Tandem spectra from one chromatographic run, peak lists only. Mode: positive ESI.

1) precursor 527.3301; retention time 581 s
247.0873 100.0%
248.0907 23.8%
249.0944 1.2%
527.3290 25.3%

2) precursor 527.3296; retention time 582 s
247.0872 100.0%
248.0897 20.7%
249.0938 2.2%
527.3282 26.4%

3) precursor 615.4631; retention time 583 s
195.0996 15.8%
235.1357 6.4%
303.2349 5.9%
333.2026 20.5%
334.2033 7.2%
335.2200 64.9%
336.2251 8.6%
339.1944 6.1%
540.0109 6.3%
613.3216 5.2%
613.4485 31.4%
615.4616 100.0%

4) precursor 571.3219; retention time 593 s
247.0887 51.7%
248.0921 5.1%
273.1879 2.8%
275.0819 6.9%
277.2144 5.6%
291.0780 100.0%
292.0783 13.7%
293.0732 5.4%
371.1669 4.6%
442.1972 5.5%
510.2825 4.1%
525.3083 3.9%
535.2859 3.9%
536.3104 3.3%
553.3091 33.2%
554.3157 16.0%
555.3083 3.5%
571.3253 19.3%

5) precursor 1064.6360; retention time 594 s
220.0375 6.8%
286.0696 4.5%
350.1452 7.0%
368.1562 7.9%
412.1029 8.7%
430.1141 13.6%
448.1236 13.7%
466.1334 8.3%
599.5063 100.0%
600.5102 41.8%
601.5121 5.1%
818.5395 7.9%
1010.6030 8.3%
1028.6133 13.9%
1029.6223 7.5%
1046.6169 8.9%
1047.6211 5.6%
1064.6310 8.2%

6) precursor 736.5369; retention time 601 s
184.0748 2.5%
339.1877 2.5%
597.4534 11.9%
598.4592 5.9%
619.4340 7.7%
620.4417 3.7%
733.5575 5.2%
734.5746 3.9%
736.5369 100.0%

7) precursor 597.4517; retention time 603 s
303.2303 0.5%
317.2102 10.0%
318.2133 1.7%
319.2252 2.0%
597.4522 100.0%

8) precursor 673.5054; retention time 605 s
95.0826 3.5%
101.0699 2.1%
116.0739 2.0%
132.1043 2.3%
279.2325 5.8%
344.1419 4.0%
345.1523 2.8%
376.3258 2.0%
393.2608 9.6%
394.2644 2.1%
394.3365 1.9%
395.2822 2.4%
575.5051 3.4%
619.4346 2.1%
624.3815 2.6%
670.4921 4.9%
671.4888 46.2%
673.5069 100.0%

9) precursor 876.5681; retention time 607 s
121.1006 1.5%
184.0743 1.8%
188.0922 16.2%
189.0970 1.4%
206.1039 4.4%
220.0380 2.7%
239.2376 2.6%
261.2202 1.6%
268.0627 1.5%
283.0206 1.9%
286.0692 2.9%
573.4910 100.0%
574.4937 45.4%
575.4975 8.4%
595.4741 1.3%
858.5540 3.7%
859.5627 1.4%
876.5686 4.1%

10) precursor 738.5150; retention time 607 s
95.0860 3.9%
109.1013 2.4%
121.1017 5.0%
135.1170 2.9%
161.1319 2.0%
261.2193 3.7%
263.2389 4.1%
304.2663 4.4%
306.2797 4.2%
335.2574 5.6%
337.2734 4.9%
597.4906 100.0%
598.4944 50.5%
599.4976 10.8%
600.5079 1.7%
601.5200 1.8%
619.4662 1.7%
736.5416 1.9%

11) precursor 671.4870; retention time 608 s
133.1010 7.3%
229.1465 6.7%
259.2083 10.6%
277.2232 6.8%
319.2182 8.9%
337.2742 9.4%
344.1456 6.6%
351.2542 7.6%
375.2522 7.4%
391.2467 22.6%
392.2479 8.5%
393.2623 14.4%
571.4680 6.6%
633.5076 9.5%
669.4719 28.7%
671.4904 100.0%

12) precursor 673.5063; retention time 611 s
335.2158 3.2%
337.2746 1.3%
339.2941 2.1%
340.2885 1.0%
391.2472 3.8%
393.2609 4.9%
394.2674 1.2%
577.5176 1.2%
670.4799 2.5%
671.4885 9.9%
673.5035 100.0%

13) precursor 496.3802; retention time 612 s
136.0611 8.6%
173.0847 2.1%
188.1081 6.5%
201.0691 2.5%
201.1149 59.6%
202.0973 2.4%
202.1207 12.5%
216.1398 100.0%
217.1403 17.6%
218.1433 2.3%
234.1523 5.9%
480.3531 3.9%
481.3580 3.1%
494.5753 3.4%

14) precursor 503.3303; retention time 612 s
136.0630 14.4%
137.0629 2.1%
247.0877 100.0%
248.0921 22.0%
249.0930 2.6%
500.4351 8.5%
501.3419 2.2%
501.3848 1.9%
501.4368 4.2%
503.3272 22.5%

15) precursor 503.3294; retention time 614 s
136.0607 5.4%
247.0879 100.0%
248.0922 15.5%
500.4434 3.2%
501.3953 2.0%
501.4365 3.2%
503.3271 19.8%

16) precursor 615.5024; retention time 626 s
93.0708 8.0%
149.1311 7.7%
175.1466 6.1%
187.1501 6.0%
189.1647 4.5%
231.2131 5.0%
259.2097 4.6%
261.2210 4.7%
301.2524 5.1%
335.2195 4.7%
337.2803 7.3%
523.4587 10.2%
531.4074 5.3%
541.4642 4.2%
597.4906 6.4%
598.4932 5.3%
613.4189 4.4%
615.5000 100.0%

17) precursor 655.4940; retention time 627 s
81.0720 2.6%
149.1337 3.0%
179.1437 2.9%
261.2172 3.6%
279.2326 5.1%
303.2315 16.5%
304.2361 3.2%
320.2300 2.6%
339.1895 6.0%
339.2941 5.6%
353.2688 7.9%
363.1715 3.3%
375.2515 2.8%
621.4484 10.0%
622.4449 3.9%
653.4779 9.2%
655.4940 100.0%

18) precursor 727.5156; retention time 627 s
184.0739 15.2%
725.4968 10.6%
727.5156 100.0%

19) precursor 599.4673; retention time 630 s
141.1245 8.4%
245.2300 8.1%
253.2562 7.8%
281.2498 13.2%
299.2580 14.4%
317.2096 11.8%
319.2238 8.4%
321.2398 33.8%
322.2475 6.5%
558.0154 8.0%
597.4534 24.1%
599.4692 100.0%

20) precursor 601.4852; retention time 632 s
319.2319 1.0%
321.2410 10.0%
322.2442 3.1%
558.0188 1.0%
599.4688 7.5%
601.4843 100.0%

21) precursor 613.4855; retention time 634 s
81.0693 5.2%
93.0696 6.4%
95.0863 5.9%
107.0850 5.5%
109.1025 10.7%
121.1034 5.7%
133.1012 14.1%
147.1175 11.8%
149.1344 6.4%
241.1952 5.7%
259.2051 11.6%
263.2365 5.0%
277.2242 6.4%
279.2326 10.2%
334.2396 6.5%
337.2753 6.1%
596.4744 7.5%
613.4869 100.0%

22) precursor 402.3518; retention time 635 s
97.1034 3.0%
108.0574 3.1%
109.0672 2.9%
121.0658 3.2%
136.0528 31.0%
137.0600 100.0%
138.0677 47.9%
139.0721 4.1%
149.0613 6.6%
149.0960 5.0%
150.0682 13.1%
151.0742 4.5%
163.0748 7.0%
177.0914 66.0%
178.0969 11.8%
191.1062 4.6%
192.1144 5.3%
402.3511 65.2%

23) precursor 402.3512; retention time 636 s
83.0878 2.1%
108.0576 2.7%
109.0646 3.9%
121.0655 3.8%
136.0521 36.3%
137.0600 100.0%
138.0675 43.9%
139.0697 3.9%
149.0600 4.7%
149.0958 4.0%
150.0679 15.4%
151.0746 5.2%
163.0757 11.1%
177.0915 69.9%
178.0960 11.5%
191.1075 4.5%
192.1138 3.1%
402.3519 44.7%

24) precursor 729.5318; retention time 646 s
184.0751 10.5%
726.5120 3.1%
727.5117 19.0%
729.5319 100.0%

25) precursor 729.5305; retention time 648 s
184.0753 12.8%
709.4894 2.0%
726.5145 2.7%
726.5506 2.4%
727.5164 100.0%
729.5282 43.7%

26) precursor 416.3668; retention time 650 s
122.0724 1.9%
123.0805 2.9%
135.0806 1.4%
137.0590 1.5%
150.0679 22.3%
151.0760 100.0%
152.0807 17.4%
163.0765 2.1%
164.0838 3.0%
165.0904 1.4%
177.0925 4.3%
191.1077 19.9%
192.1115 3.0%
205.1212 1.1%
373.3158 1.1%
416.3681 34.0%

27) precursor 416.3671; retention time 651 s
95.0847 1.1%
122.0736 2.6%
123.0813 3.0%
135.0809 2.2%
138.0676 1.1%
150.0680 21.4%
151.0759 100.0%
152.0809 14.5%
163.0765 1.5%
164.0844 2.6%
165.0907 1.1%
177.0925 5.4%
191.1073 16.8%
192.1109 2.5%
205.1243 2.1%
416.3680 25.7%

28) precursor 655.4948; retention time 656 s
317.2125 5.0%
373.2387 7.4%
653.4796 5.8%
655.4951 100.0%

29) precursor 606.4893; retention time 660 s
303.2333 2.1%
304.2695 2.3%
305.2699 1.1%
321.2418 5.3%
322.2458 1.2%
326.2480 4.1%
327.2487 1.3%
603.4321 3.6%
603.5005 28.7%
604.2943 1.0%
604.5052 14.4%
606.4902 100.0%

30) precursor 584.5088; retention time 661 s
95.0862 1.8%
121.1026 1.4%
123.1179 1.1%
135.1186 1.2%
149.1326 1.3%
261.2222 2.7%
304.2655 100.0%
305.2687 21.5%
306.2802 10.7%
307.2826 2.4%
322.2766 9.1%
323.2817 2.1%
324.2931 2.1%
558.0201 1.2%

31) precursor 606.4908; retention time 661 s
279.2389 3.0%
303.2306 2.1%
304.2647 2.2%
305.2647 1.4%
321.2407 6.4%
322.2497 1.6%
323.1941 4.6%
325.2149 3.8%
326.2449 2.4%
603.3608 1.5%
603.4999 51.0%
604.5037 23.4%
606.4902 100.0%

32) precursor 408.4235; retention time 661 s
141.0532 7.4%
156.1405 26.1%
157.1423 4.7%
324.3308 4.7%
408.4249 100.0%

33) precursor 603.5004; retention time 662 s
304.2655 15.4%
319.2265 3.1%
321.2428 7.0%
322.2754 5.8%
323.2003 6.1%
325.2145 12.2%
326.2503 2.7%
601.4919 10.6%
603.4996 100.0%

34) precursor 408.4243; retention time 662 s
141.0574 13.1%
156.1398 32.3%
408.4247 100.0%

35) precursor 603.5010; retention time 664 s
95.0876 2.6%
123.1197 2.5%
279.2353 4.2%
319.2269 13.7%
323.1988 14.4%
325.2134 17.3%
496.2698 2.3%
551.3414 2.4%
600.4755 5.2%
601.4771 2.8%
603.5009 100.0%

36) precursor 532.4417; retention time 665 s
165.0923 14.2%
167.0577 7.1%
207.1030 100.0%
208.1076 13.2%
249.1125 17.0%
250.1175 5.2%
299.0649 6.9%
336.8028 8.1%
381.8013 9.6%
413.3812 5.5%
415.0378 5.6%
431.3893 10.9%
473.4004 9.4%
529.4225 5.7%
529.4659 11.7%

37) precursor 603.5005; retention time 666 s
319.2278 9.9%
323.1995 17.0%
325.2141 17.8%
495.2607 3.3%
600.8926 4.0%
601.4852 8.3%
603.5022 100.0%

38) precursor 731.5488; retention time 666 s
184.0761 4.8%
728.5259 10.1%
729.5350 5.7%
731.5488 100.0%

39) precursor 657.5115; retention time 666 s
377.2744 6.3%
625.4803 4.7%
655.4905 12.6%
657.5118 100.0%

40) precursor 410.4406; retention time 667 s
109.0657 2.9%
156.1395 6.0%
172.1697 3.9%
334.3499 5.5%
408.4227 33.6%
410.4402 100.0%

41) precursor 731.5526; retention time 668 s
184.0729 7.5%
728.5273 6.4%
729.5341 21.3%
731.5500 100.0%

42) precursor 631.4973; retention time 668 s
161.1304 1.8%
335.2596 2.3%
337.2790 2.6%
339.2927 4.5%
355.2870 2.4%
375.2594 2.5%
597.4933 5.5%
617.5079 2.1%
628.4323 2.5%
628.5067 5.9%
629.3774 2.7%
629.5219 4.4%
631.4979 100.0%

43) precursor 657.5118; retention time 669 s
319.2226 3.1%
337.2737 3.4%
377.2699 8.6%
655.4935 3.4%
657.5108 100.0%

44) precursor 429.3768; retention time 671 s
121.1024 5.5%
149.0966 5.5%
163.1157 9.8%
164.0849 11.4%
165.0930 100.0%
175.1166 9.7%
177.0927 14.8%
189.1305 5.9%
191.1095 7.9%
205.1223 11.3%
219.1411 6.1%
367.3596 9.1%
429.3772 15.4%

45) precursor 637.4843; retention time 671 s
135.1228 2.0%
279.2345 2.4%
337.2818 2.0%
339.2896 7.5%
340.2974 2.1%
353.2700 4.3%
617.5207 4.3%
637.4869 100.0%

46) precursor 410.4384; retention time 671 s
88.0769 0.8%
158.1534 1.1%
186.1935 0.8%
340.3589 15.5%
341.3626 4.4%
408.4212 1.3%
410.4393 100.0%

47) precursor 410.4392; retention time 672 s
88.0781 0.9%
102.0906 0.5%
158.1514 0.7%
172.1662 0.6%
340.3610 16.8%
341.3639 4.4%
408.4219 0.7%
410.4396 100.0%

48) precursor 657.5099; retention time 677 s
317.2071 5.2%
654.5238 6.0%
655.4784 8.4%
657.5151 100.0%

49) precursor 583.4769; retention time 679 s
303.2327 6.4%
306.2833 13.3%
558.0178 5.7%
580.4447 4.8%
583.4767 100.0%

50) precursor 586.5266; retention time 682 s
95.0866 1.8%
304.2646 1.3%
306.2827 100.0%
307.2852 23.2%
308.2908 3.8%
324.2375 1.1%
324.2927 24.4%
325.2982 4.2%
558.0215 1.2%
583.4924 5.4%
584.4904 2.6%

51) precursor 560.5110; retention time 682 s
109.1006 4.9%
135.1180 3.6%
163.1540 2.5%
261.2251 3.4%
282.2821 15.1%
300.2938 5.5%
304.2665 100.0%
305.2700 27.4%
306.2825 4.1%
322.2768 13.3%
323.2782 2.4%
557.4521 3.5%

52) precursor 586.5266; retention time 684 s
135.9701 2.4%
200.1651 2.4%
299.2622 2.4%
303.2332 4.7%
304.2665 71.4%
305.2715 16.6%
306.2831 100.0%
307.2843 26.0%
308.2951 7.3%
309.2985 4.7%
322.2781 10.6%
324.2941 23.9%
325.2969 9.9%
326.3108 4.6%
558.0155 4.7%
583.4939 18.6%

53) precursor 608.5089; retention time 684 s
304.2694 2.5%
325.2148 14.3%
326.2181 5.0%
605.4451 2.5%
605.5164 5.9%
606.5195 4.6%
608.5081 100.0%

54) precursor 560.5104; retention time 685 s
123.1210 9.7%
304.2676 100.0%
305.2685 18.7%
306.2776 5.5%
322.2745 5.7%
557.4543 9.3%
558.4512 6.6%

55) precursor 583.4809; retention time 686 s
301.2122 3.8%
303.2330 16.5%
304.2670 100.0%
305.2689 14.6%
306.2814 7.3%
308.2942 5.0%
322.2782 7.4%
324.2945 3.2%
558.0270 3.2%
583.4797 6.1%

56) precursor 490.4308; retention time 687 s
97.1013 4.2%
111.1187 4.3%
125.1372 2.9%
135.0816 7.3%
137.1003 3.0%
147.0757 2.6%
149.0963 8.8%
153.0916 3.9%
165.0933 37.4%
166.0957 3.0%
175.1120 3.1%
189.1257 2.7%
207.1032 100.0%
208.1062 16.7%
431.3940 4.3%
473.4035 6.5%
487.3651 2.8%

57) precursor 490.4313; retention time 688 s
147.0859 4.5%
149.0960 12.9%
153.0930 7.6%
165.0934 53.8%
207.1034 100.0%
208.1069 20.3%
431.3940 5.1%
474.4130 4.4%
487.3734 4.5%

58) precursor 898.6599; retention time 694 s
133.0885 2.5%
182.0451 9.0%
263.2431 1.8%
620.4365 43.5%
621.4375 16.1%
622.4441 6.6%
895.7087 2.4%
898.6643 100.0%

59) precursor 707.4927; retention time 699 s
184.0755 7.5%
337.2756 4.8%
639.5013 100.0%
640.5046 50.5%
641.5084 12.3%

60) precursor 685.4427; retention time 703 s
683.4483 2.8%
685.4434 100.0%

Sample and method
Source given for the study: food metagenome
Acquired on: maXis
Study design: Untargeted metabolomics of diverse complex food samples, including condiments, sauces, spices and sweeteners, extracted with ethanol. The study is a survey of food chemistry with no designed group comparison.
Preparation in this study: Standard ethanol extraction; C18 reversed-phase UHPLC on a Bruker maXis Impact, positive-mode LC-MS/MS.
Sample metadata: extract: ethanol; material: Nekton recovering supplement for insect eating birds; method: C18 RP-UHPLC, positive mode, maXis Impact
Project: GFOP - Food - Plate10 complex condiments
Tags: Global FoodOmics, GFOP, food, complex, condiment, metabolome
